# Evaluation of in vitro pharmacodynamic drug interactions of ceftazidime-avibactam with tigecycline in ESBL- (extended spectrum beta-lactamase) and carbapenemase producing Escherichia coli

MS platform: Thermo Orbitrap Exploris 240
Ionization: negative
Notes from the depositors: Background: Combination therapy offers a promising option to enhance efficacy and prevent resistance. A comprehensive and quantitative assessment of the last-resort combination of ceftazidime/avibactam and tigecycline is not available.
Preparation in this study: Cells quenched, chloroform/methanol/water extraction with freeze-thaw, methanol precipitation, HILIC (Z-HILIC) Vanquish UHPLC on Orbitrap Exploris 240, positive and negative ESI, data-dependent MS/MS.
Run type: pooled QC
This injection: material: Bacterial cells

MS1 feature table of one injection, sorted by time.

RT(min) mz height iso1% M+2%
1.60 130.931 1.5e6 - -
1.60 125.900 1.3e6 - -
1.60 700.487 9.4e5 73 -
1.60 101.025 7.3e5 - -
1.60 307.195 7.2e5 - -
1.60 321.138 6.0e5 - -
1.60 257.140 5.2e5 - -
1.60 735.482 5.1e5 - -
1.60 273.135 5.0e5 - -
1.60 127.897 4.2e5 - -
1.60 241.145 4.1e5 18 -
1.60 313.148 3.8e5 - -
1.60 215.165 3.5e5 - -
1.60 379.217 3.3e5 - -
1.60 645.450 3.2e5 - -
1.60 713.495 2.6e5 - -
1.60 79.615 2.0e5 - -
1.60 239.970 1.9e5 - -
1.60 267.091 1.7e5 - -
1.60 259.119 1.2e5 - -
1.60 221.119 1.1e5 - -
1.61 187.134 2.2e6 - -
1.61 205.867 2.0e6 - -
1.61 181.018 1.9e6 - -
1.61 145.052 1.9e6 - -
1.61 200.093 1.8e6 - -
1.61 728.523 1.7e6 44 -
1.61 159.103 1.6e6 - -
1.61 227.129 1.5e6 - -
1.61 163.077 1.4e6 - -
1.61 303.766 1.4e6 - -
1.61 149.945 1.4e6 - -
1.61 183.103 1.4e6 - -
1.61 196.972 1.3e6 - -
1.61 169.087 1.3e6 - -
1.61 228.161 1.3e6 - -
1.61 85.030 1.2e6 - -
1.61 216.995 1.2e6 - -
1.61 157.087 1.2e6 - -
1.61 730.540 1.1e6 36 -
1.61 247.843 1.1e6 - -
1.61 459.206 1.1e6 - -
1.61 634.445 1.0e6 39 -
1.61 691.513 9.1e5 - -
1.61 266.075 8.6e5 - -
1.61 76.500 8.5e5 - -
1.61 674.477 8.0e5 50 -
1.61 305.764 7.9e5 - -
1.61 336.776 7.8e5 - -
1.61 201.150 7.8e5 - -
1.61 125.899 7.7e5 - -
1.61 103.957 7.5e5 - -
1.61 199.007 6.8e5 - -
1.61 199.098 6.6e5 - -
1.61 259.109 6.5e5 - -
1.61 676.493 6.0e5 - -
1.61 229.145 6.0e5 - -
1.61 327.810 5.9e5 - -
1.61 87.045 5.8e5 - -
1.61 251.060 5.8e5 - -
1.61 155.072 5.6e5 - -
1.61 434.760 5.6e5 - -
1.61 197.082 5.6e5 - -
1.61 435.262 5.4e5 - -
1.61 421.753 5.4e5 - -
1.61 217.145 5.0e5 - -
1.61 215.129 4.9e5 - -
1.61 207.866 4.8e5 - -
1.61 227.093 4.8e5 - -
1.61 338.774 4.7e5 - -
1.61 325.166 4.5e5 - -
1.61 201.113 4.2e5 - -
1.61 205.087 4.2e5 - -
1.61 211.134 4.1e5 - -
1.61 143.072 4.0e5 - -
1.61 211.098 3.9e5 - -
1.61 249.841 3.9e5 - -
1.61 231.160 3.9e5 - -
1.61 213.113 3.6e5 - -
1.61 187.098 3.6e5 - -
1.61 225.150 3.5e5 - -
1.61 245.140 3.5e5 - -
1.61 283.907 3.3e5 - -
1.61 632.430 3.3e5 - -
1.61 492.310 3.2e5 - -
1.61 275.140 3.2e5 - -
1.61 704.487 3.1e5 - -
1.61 243.160 3.0e5 - -
1.61 421.246 3.0e5 - -
1.61 199.134 2.9e5 - -
1.61 243.124 2.9e5 - -
1.61 241.108 2.7e5 - -
1.61 71.014 2.7e5 - -
1.61 203.129 2.6e5 - -
1.61 171.958 2.6e5 - -
1.61 127.077 2.6e5 - -
1.61 256.192 2.5e5 - -
1.61 245.176 2.5e5 - -
1.61 294.870 2.4e5 - -
1.61 427.752 2.4e5 - -
1.61 213.150 2.4e5 - -
1.61 648.461 2.2e5 - -
1.61 292.873 2.1e5 - -
1.61 215.093 2.1e5 - -
1.61 229.108 2.1e5 - -
1.61 267.160 2.0e5 - -
1.61 259.155 2.0e5 - -
1.61 271.155 2.0e5 - -
1.61 285.207 1.9e5 - -
1.61 167.072 1.8e5 - -
1.61 218.828 1.7e5 - -
1.61 193.087 1.6e5 - -
1.61 447.768 1.6e5 - -
1.61 329.234 1.5e5 - -
1.61 434.255 1.5e5 - -
1.61 740.523 1.4e5 - -
1.62 405.660 1.6e6 - -
1.62 399.667 1.4e6 - -
1.62 132.868 1.2e6 - -
1.62 269.890 1.2e6 - -
1.62 301.768 1.0e6 - -
1.62 169.098 1.0e6 - -
1.62 216.830 9.4e5 - -
1.62 245.845 9.0e5 - -
1.62 271.888 8.4e5 - -
1.62 227.794 7.0e5 - -
1.62 233.093 5.9e5 - -
1.62 180.957 5.3e5 - -
1.62 199.109 5.0e5 - -
1.62 240.876 4.2e5 - -
1.62 241.083 4.2e5 - -
1.62 182.955 3.3e5 - -
1.62 214.145 2.6e5 - -
1.62 156.913 1.6e5 - -
1.63 424.248 5.4e5 - -
1.63 480.310 9.8e4 - -
1.64 353.217 8.0e4 - -
1.65 412.319 1.4e5 - -
1.65 137.025 1.2e5 - -
1.66 196.071 1.3e5 - -
1.66 136.892 1.2e5 - -
1.66 285.112 1.1e5 - -
1.66 235.122 9.8e4 - -
1.66 187.018 8.7e4 - -
1.66 165.052 8.1e4 - -
1.67 181.992 4.1e5 - -
1.67 186.114 2.7e5 - -
1.68 163.040 1.0e6 11 -
1.69 167.837 5.4e5 - -
1.69 171.832 1.9e5 - -
1.70 134.895 3.8e5 - -
1.70 91.055 2.2e5 - -
1.70 136.862 1.0e5 - -
1.71 132.868 1.8e6 - -
1.71 134.865 8.0e5 - -
1.71 134.866 6.3e5 - -
1.71 136.863 4.2e5 - -
1.71 112.017 3.8e5 - -
1.71 133.992 2.9e5 - -
1.71 245.029 2.8e5 - -
1.71 208.919 2.4e5 - -
1.71 261.003 1.5e5 - -
1.71 193.023 1.4e5 - -
1.71 210.917 1.3e5 - -
1.71 389.292 8.4e4 - -
1.71 138.860 8.1e4 - -
1.72 269.070 7.7e4 - -
1.73 169.834 6.5e5 - -
1.73 145.052 2.2e5 - -
1.73 107.036 1.3e5 - -
1.73 130.041 1.2e5 - -
1.73 92.026 9.5e4 - -
1.73 118.041 9.2e4 - -
1.74 109.041 2.4e5 - -
1.74 132.057 1.5e5 - -
1.74 124.052 1.2e5 - -
1.74 120.057 7.7e4 - -
1.76 145.087 2.3e5 11 -
1.76 285.146 2.3e5 15 -
1.76 76.500 1.0e5 - -
1.76 163.084 8.1e4 - -
1.77 169.834 6.5e5 - -
1.77 180.034 5.4e5 5 5
1.77 173.829 1.0e5 - -
1.77 163.077 8.9e4 - -
1.77 86.000 8.5e4 - -
1.77 160.936 7.6e4 - -
1.79 145.052 7.4e4 - -
1.80 315.095 9.8e4 - -
1.81 141.017 1.2e6 - -
1.81 155.874 3.9e5 - -
1.81 157.873 1.6e5 - -
1.81 173.021 8.5e4 - -
1.82 171.068 2.0e5 - -
1.82 194.974 1.4e5 - -
1.82 203.940 1.4e5 - -
1.82 198.079 1.1e5 - -
1.82 157.052 1.1e5 - -
1.82 181.018 9.3e4 - -
1.84 106.041 8.6e5 - -
